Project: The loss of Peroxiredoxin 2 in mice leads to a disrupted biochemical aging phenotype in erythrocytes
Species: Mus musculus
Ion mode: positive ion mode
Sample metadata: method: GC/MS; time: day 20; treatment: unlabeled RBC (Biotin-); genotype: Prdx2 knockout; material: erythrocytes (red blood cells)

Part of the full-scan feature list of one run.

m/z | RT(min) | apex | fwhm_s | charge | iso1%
223.2 | 17.48 | 7.1e4 | 2 | - | -
131.2 | 17.48 | 9.1e4 | 6 | - | -
220.2 | 17.48 | 6.8e4 | 2 | - | -
339.8 | 17.49 | 7.4e4 | 2 | - | -
210.7 | 17.49 | 6.5e4 | 2 | - | -
149.1 | 17.49 | 1.1e5 | 3 | - | -
146.1 | 17.49 | 9.4e4 | 5 | - | -
401.1 | 17.49 | 7.0e4 | 4 | - | -
340.6 | 17.49 | 1.8e5 | 2 | - | -
197.2 | 17.49 | 9.2e4 | 3 | - | -
87.1 | 17.50 | 7.6e4 | 1 | - | -
220.7 | 17.51 | 8.5e4 | 2 | - | -
89.0 | 17.51 | 6.8e4 | 1 | - | -
145.3 | 17.51 | 6.5e4 | 2 | - | -
266.0 | 17.51 | 8.6e4 | 3 | - | -
58.7 | 17.51 | 7.8e4 | 3 | - | -
117.3 | 17.51 | 7.3e4 | 5 | - | -
401.2 | 17.51 | 7.6e4 | 2 | - | -
132.3 | 17.52 | 9.2e4 | 1 | - | -
249.1 | 17.52 | 1.2e5 | 7 | - | -
180.1 | 17.52 | 6.3e4 | 1 | - | -
57.2 | 17.53 | 6.7e4 | 4 | - | -
103.0 | 17.53 | 1.1e5 | 2 | - | -
134.1 | 17.53 | 1.0e5 | 2 | - | -
222.2 | 17.53 | 8.0e4 | 2 | - | -
284.1 | 17.54 | 6.2e4 | 5 | - | -
340.1 | 17.54 | 1.2e5 | 4 | - | -
269.1 | 17.54 | 7.9e4 | 6 | - | -
280.2 | 17.55 | 1.4e5 | 2 | - | -
324.6 | 17.55 | 9.8e4 | 2 | - | -
55.2 | 17.55 | 8.4e4 | 9 | - | -
163.0 | 17.55 | 7.6e4 | 1 | - | -
357.1 | 17.55 | 7.2e4 | 2 | 1 | 28
71.9 | 17.56 | 1.1e5 | 1 | - | -
367.3 | 17.56 | 6.9e4 | 2 | - | -
263.2 | 17.56 | 6.7e4 | 1 | - | -
121.1 | 17.56 | 6.4e4 | 3 | - | -
343.1 | 17.56 | 1.6e5 | 3 | - | -
210.3 | 17.56 | 8.7e4 | 1 | - | -
87.1 | 17.56 | 7.7e4 | 2 | - | -
176.3 | 17.56 | 6.7e4 | 2 | - | -
146.6 | 17.57 | 1.9e5 | 2 | - | -
430.3 | 17.57 | 1.0e5 | 3 | - | -
313.2 | 17.57 | 6.7e4 | 3 | - | -
219.1 | 17.57 | 6.6e4 | 2 | - | -
135.3 | 17.57 | 9.6e4 | 2 | - | -
145.5 | 17.57 | 7.7e4 | 3 | - | -
78.2 | 17.57 | 7.2e4 | 3 | - | -
329.1 | 17.58 | 7.1e4 | 2 | - | -
179.1 | 17.58 | 6.4e4 | 1 | - | -
265.3 | 17.58 | 1.2e5 | 3 | - | -
117.0 | 17.58 | 7.6e4 | 1 | - | -
132.2 | 17.59 | 8.6e4 | 6 | - | -
164.9 | 17.59 | 6.9e4 | 2 | - | -
210.1 | 17.59 | 1.1e5 | 4 | - | -
131.1 | 17.59 | 7.7e4 | 6 | - | -
268.2 | 17.60 | 1.3e5 | 2 | - | -
72.3 | 17.60 | 3.0e5 | 6 | - | -
96.9 | 17.60 | 8.7e4 | 7 | - | -
70.9 | 17.60 | 6.9e4 | 2 | - | -
205.8 | 17.61 | 1.8e5 | 2 | - | -
266.6 | 17.61 | 1.4e5 | 4 | - | -
430.1 | 17.61 | 1.1e5 | 8 | - | -
203.2 | 17.61 | 7.7e4 | 1 | - | -
203.9 | 17.61 | 6.9e4 | 2 | - | -
357.2 | 17.61 | 6.4e4 | 1 | - | -
117.0 | 17.61 | 9.5e4 | 1 | - | -
178.1 | 17.61 | 7.1e4 | 4 | - | -
399.1 | 17.61 | 8.7e4 | 2 | - | -
251.1 | 17.62 | 8.6e4 | 2 | - | -
85.2 | 17.62 | 7.3e4 | 1 | - | -
68.9 | 17.62 | 8.0e4 | 3 | - | -
197.2 | 17.63 | 8.9e4 | 2 | - | -
489.1 | 17.63 | 6.8e4 | 1 | - | -
133.1 | 17.63 | 2.7e5 | 4 | - | -
205.3 | 17.63 | 1.6e5 | 2 | - | -
340.1 | 17.63 | 7.8e4 | 3 | - | -
430.5 | 17.63 | 6.9e4 | 3 | - | -
204.2 | 17.63 | 6.5e4 | 1 | - | -
87.1 | 17.64 | 6.3e4 | 3 | - | -
190.5 | 17.64 | 1.5e5 | 2 | - | -
223.1 | 17.64 | 7.8e4 | 2 | - | -
210.2 | 17.65 | 1.0e5 | 4 | - | -
266.3 | 17.65 | 7.7e4 | 2 | - | -
401.1 | 17.65 | 7.3e4 | 2 | - | -
189.1 | 17.65 | 8.6e4 | 3 | - | -
254.2 | 17.65 | 6.8e4 | 1 | - | -
280.2 | 17.66 | 2.1e5 | 3 | - | -
431.1 | 17.66 | 9.4e4 | 1 | 1 | 39
59.1 | 17.66 | 1.1e5 | 12 | - | -
327.0 | 17.67 | 1.9e5 | 13 | - | -
326.0 | 17.67 | 1.4e5 | 12 | - | -
97.1 | 17.67 | 7.8e4 | 1 | - | -
145.2 | 17.67 | 9.1e4 | 6 | - | -
340.6 | 17.68 | 2.1e5 | 1 | - | -
355.4 | 17.68 | 1.7e5 | 3 | - | -
115.1 | 17.68 | 9.0e4 | 3 | - | -
190.3 | 17.69 | 7.0e4 | 2 | - | -
132.6 | 17.69 | 1.1e5 | 2 | - | -
295.1 | 17.69 | 8.3e4 | 4 | - | -
195.2 | 17.70 | 7.9e4 | 2 | - | -
115.9 | 17.70 | 7.4e4 | 2 | - | -
87.0 | 17.70 | 7.0e4 | 1 | - | -
118.6 | 17.70 | 6.8e4 | 2 | - | -
177.1 | 17.70 | 1.3e5 | 5 | - | -
119.1 | 17.71 | 1.4e5 | 2 | - | -
284.1 | 17.71 | 6.6e4 | 3 | - | -
357.1 | 17.71 | 6.3e4 | 5 | - | -
55.1 | 17.71 | 1.2e5 | 3 | - | -
97.2 | 17.71 | 1.1e5 | 2 | - | -
71.1 | 17.71 | 8.0e4 | 3 | - | -
96.9 | 17.72 | 1.1e5 | 2 | - | -
431.2 | 17.72 | 9.7e4 | 2 | - | -
179.2 | 17.72 | 7.8e4 | 2 | - | -
77.1 | 17.72 | 6.7e4 | 7 | - | -
78.1 | 17.72 | 6.5e4 | 3 | - | -
95.2 | 17.72 | 1.0e5 | 2 | - | -
248.7 | 17.73 | 7.4e4 | 1 | - | -
72.2 | 17.73 | 2.9e5 | 3 | - | -
96.2 | 17.73 | 2.6e5 | 2 | - | -
146.3 | 17.73 | 1.1e5 | 3 | - | -
269.1 | 17.73 | 1.1e5 | 1 | - | -
103.0 | 17.73 | 7.2e4 | 4 | - | -
344.1 | 17.73 | 6.5e4 | 2 | - | -
239.0 | 17.74 | 6.9e4 | 3 | - | -
163.1 | 17.75 | 9.3e4 | 3 | 1 | 18
328.1 | 17.75 | 9.0e4 | 3 | - | -
223.1 | 17.75 | 6.8e4 | 5 | - | -
221.1 | 17.76 | 2.5e5 | 3 | - | -
204.6 | 17.76 | 1.1e5 | 3 | - | -
131.1 | 17.76 | 8.8e4 | 4 | - | -
117.2 | 17.76 | 8.1e4 | 3 | - | -
356.4 | 17.76 | 7.5e4 | 2 | - | -
205.4 | 17.76 | 1.7e5 | 3 | - | -
57.1 | 17.76 | 1.1e5 | 3 | - | -
89.1 | 17.76 | 7.1e4 | 1 | - | -
415.3 | 17.76 | 7.0e4 | 2 | - | -
339.5 | 17.77 | 9.3e4 | 3 | - | -
194.1 | 17.77 | 9.0e4 | 9 | - | -
203.8 | 17.77 | 8.4e4 | 2 | - | -
132.7 | 17.78 | 2.1e5 | 4 | - | -
205.1 | 17.78 | 1.8e5 | 5 | - | -
397.2 | 17.78 | 6.6e4 | 2 | - | -
325.0 | 17.78 | 2.3e5 | 14 | - | -
266.7 | 17.78 | 1.9e5 | 1 | - | -
95.5 | 17.78 | 1.4e5 | 4 | - | -
239.1 | 17.78 | 9.3e4 | 2 | 1 | 23
324.6 | 17.79 | 1.5e5 | 2 | - | -
280.2 | 17.79 | 1.2e5 | 3 | - | -
218.7 | 17.79 | 6.2e4 | 1 | - | -
429.4 | 17.80 | 1.1e5 | 1 | - | -
88.2 | 17.80 | 6.5e4 | 1 | - | -
356.2 | 17.80 | 9.8e4 | 4 | - | -
190.1 | 17.81 | 1.0e5 | 2 | - | -
219.3 | 17.81 | 6.5e4 | 3 | - | -
72.0 | 17.81 | 1.7e5 | 3 | - | -
249.1 | 17.81 | 1.2e5 | 3 | - | -
268.1 | 17.81 | 9.4e4 | 1 | - | -
428.8 | 17.81 | 1.7e5 | 3 | - | -
203.8 | 17.81 | 6.6e4 | 4 | - | -
205.6 | 17.82 | 2.1e5 | 5 | - | -
55.1 | 17.82 | 8.7e4 | 3 | - | -
250.2 | 17.82 | 6.7e4 | 1 | - | -
95.1 | 17.82 | 6.5e4 | 4 | - | -
399.1 | 17.82 | 6.3e4 | 2 | - | -
279.0 | 17.82 | 6.7e4 | 2 | - | -
145.8 | 17.83 | 7.4e4 | 4 | - | -
489.2 | 17.83 | 6.5e4 | 1 | - | -
340.4 | 17.83 | 1.2e5 | 1 | - | -
81.2 | 17.83 | 6.7e4 | 2 | - | -
146.1 | 17.83 | 8.4e4 | 2 | - | -
204.3 | 17.83 | 8.2e4 | 3 | - | -
414.8 | 17.83 | 8.2e4 | 2 | - | -
179.1 | 17.83 | 6.7e4 | 4 | - | -
253.0 | 17.84 | 1.2e5 | 1 | - | -
219.1 | 17.84 | 7.9e4 | 2 | - | -
176.1 | 17.84 | 7.8e4 | 3 | - | -
134.4 | 17.84 | 6.5e4 | 3 | - | -
203.2 | 17.84 | 8.8e4 | 3 | - | -
71.9 | 17.85 | 1.6e5 | 2 | - | -
430.2 | 17.85 | 1.1e5 | 1 | - | -
117.2 | 17.85 | 1.0e5 | 1 | - | -
326.6 | 17.85 | 1.0e5 | 2 | - | -
254.2 | 17.85 | 6.4e4 | 2 | - | -
279.4 | 17.86 | 7.1e4 | 2 | - | -
97.1 | 17.86 | 8.6e4 | 2 | - | -
293.1 | 17.86 | 7.3e4 | 1 | - | -
429.6 | 17.86 | 1.0e5 | 2 | - | -
220.0 | 17.86 | 7.1e4 | 2 | - | -
190.3 | 17.87 | 1.4e5 | 1 | - | -
338.9 | 17.87 | 7.5e4 | 3 | - | -
255.2 | 17.87 | 8.0e4 | 1 | - | -
267.9 | 17.87 | 7.6e4 | 2 | - | -
269.2 | 17.88 | 6.6e4 | 2 | - | -
252.9 | 17.88 | 9.1e4 | 3 | - | -
266.1 | 17.88 | 7.5e4 | 7 | - | -
340.3 | 17.89 | 1.2e5 | 4 | - | -
115.1 | 17.89 | 9.6e4 | 1 | - | -
326.2 | 17.90 | 8.0e4 | 2 | - | -
103.1 | 17.90 | 7.9e4 | 3 | - | -
134.1 | 17.90 | 7.1e4 | 4 | - | -
197.1 | 17.90 | 1.1e5 | 4 | - | -
210.3 | 17.90 | 7.3e4 | 1 | - | -
91.1 | 17.90 | 7.1e4 | 4 | - | -
95.5 | 17.91 | 1.2e5 | 3 | - | -
268.1 | 17.92 | 8.3e4 | 4 | - | -
96.9 | 17.93 | 1.0e5 | 2 | - | -
190.3 | 17.93 | 9.3e4 | 3 | - | -
196.4 | 17.93 | 8.1e4 | 1 | - | -
239.1 | 17.93 | 7.4e4 | 3 | - | -
252.3 | 17.93 | 6.6e4 | 4 | - | -
503.2 | 17.93 | 7.3e4 | 1 | - | -
284.1 | 17.93 | 6.3e4 | 6 | - | -
430.2 | 17.94 | 1.4e5 | 4 | - | -
119.1 | 17.94 | 1.0e5 | 2 | - | -
203.7 | 17.95 | 8.0e4 | 2 | - | -
489.2 | 17.95 | 6.9e4 | 1 | - | -
165.0 | 17.95 | 6.8e4 | 2 | - | -
326.0 | 17.96 | 1.1e5 | 8 | - | -
205.5 | 17.96 | 2.4e5 | 4 | - | -
427.1 | 17.96 | 6.3e4 | 1 | - | -
195.1 | 17.97 | 8.5e4 | 1 | - | -
210.1 | 17.97 | 8.2e4 | 7 | - | -
134.8 | 17.97 | 1.3e5 | 3 | - | -
431.2 | 17.97 | 7.6e4 | 2 | - | -
94.4 | 17.97 | 7.0e4 | 1 | - | -
206.0 | 17.98 | 2.7e5 | 4 | - | -
249.2 | 17.98 | 8.5e4 | 5 | - | -
223.0 | 17.98 | 6.3e4 | 2 | - | -
190.3 | 17.98 | 1.1e5 | 2 | - | -
203.1 | 17.98 | 9.3e4 | 1 | - | -
356.1 | 17.99 | 8.0e4 | 2 | - | -
145.2 | 17.99 | 7.3e4 | 3 | - | -
103.2 | 18.00 | 6.6e4 | 2 | - | -
89.1 | 18.00 | 8.9e4 | 2 | - | -
131.1 | 18.00 | 8.1e4 | 2 | - | -
197.2 | 18.01 | 1.4e5 | 3 | - | -
119.2 | 18.02 | 9.0e4 | 2 | - | -
430.2 | 18.02 | 1.1e5 | 1 | - | -
80.8 | 18.02 | 6.2e4 | 1 | - | -
